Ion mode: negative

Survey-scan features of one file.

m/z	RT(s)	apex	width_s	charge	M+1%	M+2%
218.861	33	7.1e0	4	-	-	-
145.930	34	1.4e1	4	-	-	-
134.865	35	6.1e0	4	-	-	-
103.921	35	1.5e1	6	-	-	-
116.930	36	2.5e1	8	-	-	-
102.950	37	2.9e1	17	-	-	-
156.892	38	6.1e0	9	-	-	-
150.906	38	7.6e0	4	-	-	-
174.880	38	7.1e0	7	-	-	-
262.859	39	1.0e1	4	-	-	-
183.011	39	1.7e1	6	-	-	-
162.983	40	2.1e1	3	-	-	-
103.924	41	1.0e1	4	-	-	-
650.843	43	4.4e1	3	-	-	-
1093.770	43	1.1e1	3	-	-	-
1004.772	43	5.8e1	2	-	-	-
844.843	43	4.9e1	3	-	-	-
1005.762	43	4.8e1	2	-	-	-
1121.763	43	4.3e1	4	-	-	-
102.983	43	4.3e1	4	-	-	-
635.854	43	4.2e1	4	-	-	-
893.786	43	3.7e1	3	-	-	-
1020.756	43	3.4e1	3	-	-	-
988.792	44	6.5e1	3	-	-	-
228.966	44	4.4e1	3	-	-	-
750.829	44	3.7e1	4	-	-	-
1366.697	44	1.8e1	3	-	-	-
572.838	45	6.3e1	4	-	-	-
532.789	47	6.5e1	3	-	-	-
676.873	48	5.1e1	2	-	-	-
467.787	52	5.2e1	2	-	-	-
469.785	52	3.7e1	2	-	-	-
124.983	52	3.1e1	4	-	-	-
128.033	52	4.6e1	4	-	-	-
102.056	52	2.9e1	4	-	-	-
146.046	53	4.2e1	4	-	-	-
107.992	53	6.4e1	5	-	-	-
353.087	53	4.9e1	4	-	-	-
153.996	53	2.7e1	3	-	-	-
299.028	54	6.3e1	4	-	-	-
394.949	54	2.1e1	4	-	-	-
135.029	54	4.1e1	4	-	-	-
738.934	54	3.6e1	5	-	-	-
195.901	54	2.7e1	4	-	-	-
333.063	55	4.8e1	3	-	-	-
839.880	55	2.3e1	5	-	-	-
350.815	55	1.8e1	4	-	-	-
126.906	55	3.7e1	5	-	-	-
149.910	55	1.7e1	4	-	-	-
165.909	56	3.8e1	3	-	-	-
675.973	56	5.5e1	5	-	-	-
224.068	57	6.0e1	3	-	-	-
587.159	57	4.3e1	2	-	-	-
492.987	57	3.8e1	4	-	-	-
306.075	57	6.4e1	2	-	-	-
175.025	57	6.0e1	3	-	-	-
280.036	57	5.4e1	3	-	-	-
161.046	57	4.8e1	3	-	-	-
129.017	57	3.9e1	3	-	-	-
149.043	57	3.7e1	3	-	-	-
195.905	58	5.3e1	5	-	-	-
457.012	58	4.6e1	5	-	-	-
458.019	58	3.7e1	5	-	-	-
103.919	58	2.1e1	13	-	-	-
316.743	58	6.1e1	3	-	-	-
710.932	59	4.6e1	3	-	-	-
137.006	59	2.5e1	5	-	-	-
866.083	59	1.3e1	3	-	-	-
725.893	60	2.4e1	3	-	-	-
168.888	60	1.6e1	6	-	-	-
107.992	60	1.5e1	4	-	-	-
224.801	61	2.5e1	3	-	-	-
226.802	61	1.6e1	4	-	-	-
122.894	61	8.8e0	7	-	-	-
659.895	61	3.9e1	4	-	-	-
535.028	61	3.4e1	6	-	-	-
197.805	61	2.4e1	5	-	-	-
162.837	61	1.4e1	5	-	-	-
194.931	61	1.3e1	5	-	-	-
138.885	61	1.2e1	5	-	-	-
116.929	62	2.6e1	5	-	-	-
197.812	62	1.9e1	6	-	-	-
134.017	62	1.5e1	6	-	-	-
189.004	62	9.8e0	5	-	-	-
493.000	62	2.7e1	7	-	-	-
524.962	63	2.5e1	7	-	-	-
160.844	63	1.4e1	5	-	-	-
887.822	63	8.1e0	4	-	-	-
659.884	63	3.8e1	4	-	-	-
628.929	63	1.5e1	5	-	-	-
288.809	63	1.3e1	4	-	-	-
137.009	64	3.6e1	9	-	-	-
299.023	64	1.1e1	4	-	-	-
142.996	64	2.6e1	7	-	-	-
383.776	64	2.0e1	6	-	-	-
712.790	64	1.5e1	4	-	-	-
587.024	64	1.4e1	4	-	-	-
346.820	64	1.3e1	4	-	-	-
101.024	64	1.2e1	6	-	-	-
134.915	64	6.5e0	4	-	-	-
422.730	65	1.3e1	2	-	-	-
617.959	65	3.1e1	4	-	-	-
151.895	66	1.2e1	3	-	-	-
525.952	66	3.2e1	5	-	-	-
259.015	66	2.4e1	4	-	-	-
129.017	66	1.2e1	4	-	-	-
816.023	67	1.3e1	6	-	-	-
116.930	68	2.7e1	6	-	-	-
618.959	68	1.8e1	7	-	-	-
323.881	68	1.5e1	7	-	-	-
526.964	68	6.1e0	3	-	-	-
152.895	69	2.2e1	7	-	-	-
134.863	69	1.6e1	6	-	-	-
295.895	69	1.4e1	6	-	-	-
712.777	69	1.2e1	5	-	-	-
107.991	69	7.6e0	5	-	-	-
438.036	70	9.1e0	5	-	-	-
815.037	70	5.6e1	12	-	-	-
116.927	70	3.0e1	16	-	-	-
332.001	70	1.3e1	4	-	-	-
230.849	70	1.2e1	4	-	-	-
307.079	71	1.6e1	3	-	-	-
361.994	71	9.9e0	3	-	-	-
436.032	71	3.0e1	6	-	-	-
603.007	71	2.5e1	4	-	-	-
538.935	71	1.5e1	6	-	-	-
103.919	71	1.3e1	3	-	-	-
188.855	71	8.1e0	5	-	-	-
735.090	72	8.1e0	6	-	-	-
103.923	72	1.1e1	6	-	-	-
799.063	72	6.1e0	5	-	-	-
543.942	73	1.1e1	4	-	-	-
493.908	73	7.1e0	4	-	-	-
1084.146	73	6.1e0	3	-	-	-
142.994	74	1.2e1	4	-	-	-
137.007	74	4.1e1	27	-	-	-
643.168	74	2.9e1	6	-	-	-
440.940	74	1.1e1	5	-	-	-
112.991	74	1.0e1	5	-	-	-
135.973	74	8.1e0	4	-	-	-
345.908	75	1.2e1	4	-	-	-
354.057	75	9.1e0	4	-	-	-
456.954	75	1.8e1	4	-	-	-
488.986	76	1.7e1	3	-	-	-
473.152	76	1.2e1	3	-	-	-
160.009	76	1.6e1	4	-	-	-
748.020	76	1.5e1	4	-	-	-
152.899	77	2.1e1	5	-	-	-
112.984	77	1.3e1	4	-	-	-
538.915	77	1.3e1	6	-	-	-
342.101	77	6.1e0	4	-	-	-
128.033	78	2.9e1	9	-	-	-
314.999	78	1.5e1	5	-	-	-
143.000	78	1.1e1	4	-	-	-
643.167	79	4.3e1	3	-	-	-
392.041	79	2.6e1	3	-	-	-
163.059	79	1.9e1	3	-	-	-
288.071	79	1.9e1	5	-	-	-
440.946	79	1.2e1	6	-	-	-
619.995	80	1.3e1	2	-	-	-
345.914	80	2.3e1	6	-	-	-
152.895	81	2.0e1	6	-	-	-
332.004	81	2.0e1	4	-	-	-
247.843	81	1.7e1	5	-	-	-
345.035	81	1.4e1	9	-	-	-
541.906	81	8.4e0	4	-	-	-
167.878	81	6.1e0	5	-	-	-
523.957	81	4.4e1	9	-	-	-
818.025	81	2.4e1	3	-	-	-
466.054	82	2.0e1	4	-	-	-
757.001	82	1.5e1	4	-	-	-
496.922	82	9.1e0	5	-	-	-
116.930	82	2.6e1	3	-	-	-
756.005	83	1.5e1	9	-	-	-
102.943	83	9.1e0	3	-	-	-
817.017	83	5.7e1	5	-	-	-
332.010	83	2.2e1	3	-	-	-
829.994	83	2.1e1	3	-	-	-
538.914	83	1.9e1	3	-	-	-
833.002	83	1.1e1	4	-	-	-
786.014	84	6.3e1	6	-	-	-
565.049	84	5.5e1	14	-	-	-
259.014	84	3.7e1	6	-	-	-
488.972	84	1.7e1	4	-	-	-
135.058	84	1.3e1	2	-	-	-
752.069	84	7.1e0	3	-	-	-
152.898	85	1.9e1	3	-	-	-
210.015	85	9.1e0	3	-	-	-
392.029	86	3.6e1	7	-	-	-
718.009	86	3.0e1	6	-	-	-
746.030	86	1.9e1	4	-	-	-
1024.110	86	9.1e0	4	-	-	-
787.009	86	4.5e1	5	-	-	-
704.033	86	4.1e1	7	-	-	-
362.007	86	4.1e1	5	-	-	-
789.014	86	1.3e1	4	-	-	-
289.069	86	1.3e1	4	-	-	-
747.061	86	1.1e1	4	-	-	-
210.002	86	1.0e1	6	-	-	-
703.064	87	5.6e1	8	-	-	-
